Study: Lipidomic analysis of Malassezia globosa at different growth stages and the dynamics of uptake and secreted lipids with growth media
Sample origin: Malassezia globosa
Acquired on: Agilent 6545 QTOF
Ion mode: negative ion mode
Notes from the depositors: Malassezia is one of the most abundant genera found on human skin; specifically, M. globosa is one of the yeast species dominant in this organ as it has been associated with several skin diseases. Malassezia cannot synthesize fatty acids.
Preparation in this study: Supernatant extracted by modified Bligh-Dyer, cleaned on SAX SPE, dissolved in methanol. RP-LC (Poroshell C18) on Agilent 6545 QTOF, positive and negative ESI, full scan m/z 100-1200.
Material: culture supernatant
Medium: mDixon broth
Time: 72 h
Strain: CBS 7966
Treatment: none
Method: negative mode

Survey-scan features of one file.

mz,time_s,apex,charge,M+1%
445.319,1327,3.8e3,-,-
239.060,1331,4.1e3,-,-
488.313,1350,1.3e4,-,-
489.314,1352,4.0e3,1,27
514.326,1354,2.6e3,-,-
485.317,1355,3.2e3,-,-
515.323,1356,3.3e3,-,-
311.170,1356,3.5e3,-,-
187.003,1360,2.7e3,-,-
223.029,1361,4.7e3,1,24
313.079,1361,3.9e3,-,-
658.398,1361,1.0e4,-,-
165.041,1361,6.1e3,1,16
501.362,1361,3.8e3,-,-
233.009,1361,2.7e3,1,18
761.600,1361,9.1e3,1,58
239.060,1361,5.5e3,-,-
204.000,1361,3.8e3,-,-
204.997,1362,7.2e3,-,-
428.272,1362,2.8e3,-,-
456.303,1362,5.4e3,-,-
291.051,1362,5.4e3,-,-
565.380,1362,4.9e3,-,-
218.053,1362,4.0e3,-,-
429.268,1362,1.0e4,1,28
529.464,1362,3.0e3,1,39
457.300,1363,1.8e4,1,23
290.055,1363,3.9e3,-,-
657.395,1363,2.0e4,-,-
219.049,1363,7.3e3,-,-
458.304,1363,4.7e3,-,-
445.319,1363,4.2e3,1,47
297.048,1363,3.1e3,-,-
659.401,1364,3.1e3,-,-
417.324,1365,5.4e3,1,33
460.317,1365,3.0e3,-,-
459.315,1366,5.9e3,-,-
1677.392,1376,3.4e3,1,113
1676.394,1378,3.0e3,-,-
239.060,1384,3.0e3,-,-
132.923,1387,3.3e3,-,-
514.326,1387,2.6e3,-,-
515.323,1389,3.7e3,-,-
487.310,1389,4.6e4,-,-
485.317,1390,3.2e3,-,-
486.313,1391,2.1e4,-,-
459.315,1395,7.1e3,-,-
413.310,1395,2.8e3,-,-
659.401,1395,2.6e3,1,33
233.009,1396,2.5e3,-,-
428.272,1396,2.9e3,-,-
313.079,1396,2.8e3,-,-
191.001,1396,2.8e3,-,-
456.304,1397,4.7e3,-,-
223.029,1397,3.8e3,-,-
105.017,1397,2.9e3,-,-
297.048,1397,2.6e3,-,-
429.269,1397,1.0e4,-,-
658.398,1397,9.3e3,-,-
219.049,1397,8.5e3,-,-
290.055,1397,4.7e3,-,-
218.053,1397,4.5e3,-,-
165.041,1397,3.2e3,-,-
187.004,1397,3.1e3,-,-
457.300,1397,1.7e4,-,-
291.052,1397,8.2e3,1,8
565.381,1397,5.2e3,-,-
761.600,1398,9.3e3,1,64
204.997,1398,6.9e3,-,-
158.012,1398,4.5e3,-,-
145.049,1398,3.6e3,-,-
445.319,1398,4.0e3,-,-
458.311,1399,4.7e3,-,-
204.000,1399,3.7e3,-,-
239.060,1399,3.5e3,-,-
657.395,1399,1.8e4,-,-
501.363,1399,4.0e3,-,-
417.324,1400,5.4e3,-,-
1752.412,1407,3.9e3,1,81
115.920,1409,3.6e3,-,-
514.326,1417,2.5e3,-,-
515.323,1420,3.4e3,-,-
659.401,1426,2.7e3,-,-
458.316,1427,3.8e3,-,-
105.017,1427,2.6e3,-,-
457.300,1428,1.3e4,-,-
429.268,1428,7.8e3,-,-
565.380,1428,5.2e3,-,-
658.398,1428,7.6e3,-,-
313.080,1428,5.1e3,1,34
204.001,1428,3.5e3,-,-
187.004,1428,2.7e3,-,-
762.603,1428,7.6e3,1,53
219.049,1429,9.7e3,-,-
291.052,1429,9.2e3,1,13
239.060,1429,8.8e3,-,-
165.041,1429,7.1e3,-,-
218.053,1429,6.5e3,-,-
529.464,1429,3.0e3,1,50
290.055,1429,6.1e3,-,-
145.049,1429,4.0e3,-,-
566.383,1429,2.6e3,1,44
761.600,1429,1.2e4,-,-
115.002,1430,2.6e3,-,-
191.001,1430,3.7e3,-,-
456.303,1430,3.8e3,-,-
371.067,1432,3.5e3,-,-
223.029,1432,7.5e3,1,22
297.048,1432,5.1e3,1,32
657.395,1432,1.7e4,-,-
1823.431,1432,8.4e3,1,169
515.323,1439,3.0e3,-,-
489.314,1443,3.7e3,-,-
485.317,1446,3.0e3,-,-
415.315,1448,2.5e3,-,-
458.317,1449,3.9e3,-,-
429.268,1450,6.0e3,-,-
290.055,1451,8.0e3,-,-
1898.452,1451,2.7e4,1,136
1897.450,1451,1.4e4,-,-
291.052,1451,1.0e4,-,-
204.997,1451,8.8e3,-,-
297.048,1451,8.5e3,1,27
191.000,1451,5.2e3,-,-
318.104,1451,2.9e3,-,-
1175.779,1451,3.4e3,1,76
529.465,1451,3.3e3,1,48
289.058,1451,2.6e3,-,-
145.049,1452,5.9e3,-,-
456.303,1452,3.6e3,-,-
304.052,1452,3.3e3,-,-
305.048,1452,3.2e3,-,-
319.100,1452,2.7e3,-,-
219.049,1452,1.5e4,-,-
457.300,1452,1.1e4,1,34
218.053,1452,8.0e3,-,-
144.052,1452,2.9e3,-,-
115.002,1452,2.8e3,-,-
657.395,1455,1.9e4,-,-
240.061,1455,2.7e3,-,-
416.325,1456,2.6e3,-,-
658.398,1456,8.6e3,-,-
445.318,1456,4.0e3,-,-
415.322,1457,2.9e3,-,-
473.313,1458,7.1e3,-,-
459.315,1459,7.4e3,1,43
489.316,1459,3.1e3,-,-
413.309,1459,2.7e3,-,-
417.323,1460,5.5e3,-,-
447.315,1460,2.6e3,-,-
501.362,1461,3.7e3,-,-
415.317,1461,2.8e3,-,-
415.308,1462,2.5e3,-,-
1972.470,1462,1.8e4,1,149
1971.468,1462,8.8e3,-,-
474.316,1463,2.6e3,1,35
134.894,1464,2.5e3,-,-
529.464,1464,3.5e3,-,-
319.100,1465,3.5e3,-,-
289.058,1465,2.7e3,-,-
218.053,1465,8.8e3,-,-
191.000,1465,6.1e3,-,-
318.104,1465,3.2e3,-,-
264.056,1465,2.5e3,-,-
144.052,1466,3.9e3,-,-
1175.779,1466,3.2e3,1,77
205.014,1466,2.6e3,-,-
761.600,1466,1.0e4,-,-
115.002,1467,3.2e3,-,-
762.603,1467,7.2e3,-,-
314.080,1468,2.9e3,-,-
763.602,1468,3.7e3,-,-
501.362,1469,3.1e3,1,38
132.923,1470,3.0e3,-,-
371.067,1470,4.8e3,-,-
415.309,1471,2.8e3,-,-
447.314,1471,2.6e3,1,32
460.317,1471,3.3e3,-,-
486.313,1472,1.2e4,-,-
488.313,1472,7.1e3,1,32
566.382,1472,3.6e3,-,-
313.079,1473,9.2e3,-,-
319.100,1474,3.6e3,1,13
218.053,1474,8.9e3,-,-
304.052,1474,4.6e3,-,-
144.052,1474,4.3e3,-,-
318.104,1474,3.1e3,-,-
219.049,1474,1.8e4,-,-
305.048,1474,3.8e3,-,-
289.058,1474,3.4e3,-,-
290.055,1475,1.1e4,-,-
291.051,1475,1.4e4,-,-
145.049,1475,7.0e3,-,-
277.055,1475,2.6e3,-,-
204.000,1475,4.6e3,-,-
223.029,1476,1.2e4,-,-
165.041,1476,1.0e4,-,-
297.048,1476,9.5e3,1,26
239.060,1477,1.2e4,-,-
149.009,1477,2.9e3,-,-
453.290,1478,4.7e3,-,-
293.178,1478,4.4e3,-,-
487.311,1479,1.5e4,1,31
459.315,1479,5.8e3,-,-
486.313,1479,7.3e3,-,-
565.380,1479,6.4e3,-,-
240.061,1480,3.0e3,-,-
131.014,1480,5.1e3,-,-
191.000,1481,5.3e3,-,-
265.052,1481,2.6e3,-,-
217.053,1482,2.6e3,-,-
104.997,1482,2.6e3,-,-
729.618,1483,4.1e3,-,-
451.293,1484,9.5e3,-,-
487.311,1485,9.5e3,1,31
486.313,1485,4.7e3,-,-
224.029,1485,3.2e3,-,-
745.612,1487,6.1e3,-,-
319.100,1487,2.7e3,-,-
103.002,1488,2.9e3,-,-
452.296,1490,3.6e3,-,-
459.314,1490,3.0e3,1,42
130.000,1491,7.2e3,-,-
130.996,1491,1.4e4,-,-
746.615,1494,3.9e3,-,-
277.055,1496,4.1e3,-,-
130.017,1500,3.7e3,-,-
204.056,1501,3.7e3,-,-
105.017,1502,4.6e3,-,-
205.053,1508,1.2e4,-,-
1034.990,1518,2.6e4,-,-
112.986,1543,1.3e4,-,-
1035.992,1547,5.0e3,-,-
248.961,1562,3.0e3,-,-
1033.988,1585,1.2e5,-,-
104.997,1585,2.9e3,-,-
445.318,1608,3.2e3,-,-
459.315,1609,5.3e3,-,-
415.309,1612,2.7e3,-,-
134.865,1612,2.5e3,-,-
325.185,1614,3.0e3,-,-
755.625,1614,3.3e3,-,-
339.201,1614,2.6e3,-,-
473.313,1614,4.0e3,-,-
293.179,1615,3.4e3,-,-
311.170,1615,3.0e3,-,-
143.901,1616,3.0e3,-,-
488.313,1618,2.1e4,-,-
486.313,1620,3.5e4,-,-
485.317,1620,5.0e3,-,-
489.315,1621,6.4e3,-,-
487.311,1622,7.4e4,-,-
417.323,1623,3.2e3,1,43
132.923,1624,5.2e3,-,-
116.928,1624,2.7e3,-,-
516.325,1626,3.5e3,-,-
461.311,1626,1.2e4,-,-
115.920,1626,6.1e3,-,-
514.326,1626,5.0e3,-,-
531.318,1626,3.3e3,-,-
515.323,1627,7.3e3,-,-
460.314,1629,5.9e3,-,-
462.313,1629,3.7e3,1,38
104.001,1630,3.2e3,-,-
104.997,1630,5.4e3,-,-
103.002,1631,2.5e3,-,-
131.014,1634,5.9e3,-,-
161.004,1637,2.5e3,-,-
204.017,1639,3.2e3,-,-
149.004,1639,3.6e3,-,-
203.016,1640,3.3e3,-,-
157.015,1640,2.5e3,-,-
133.010,1641,5.7e3,-,-
130.017,1641,5.4e3,-,-
159.009,1641,9.7e3,-,-
202.019,1642,2.8e3,-,-
205.014,1642,4.2e3,-,-
174.007,1643,2.5e3,-,-
158.012,1644,7.3e3,-,-
175.004,1645,2.8e3,-,-
132.013,1647,4.3e3,-,-
125.900,1663,4.3e3,-,-
223.798,1676,3.0e3,-,-
123.902,1679,4.8e3,-,-
135.005,1697,4.0e3,-,-
134.009,1708,3.2e3,-,-
179.013,1713,2.5e3,-,-
1033.988,1745,7.4e4,-,-
966.001,1846,1.0e5,1,18
1033.988,1846,8.5e4,-,-
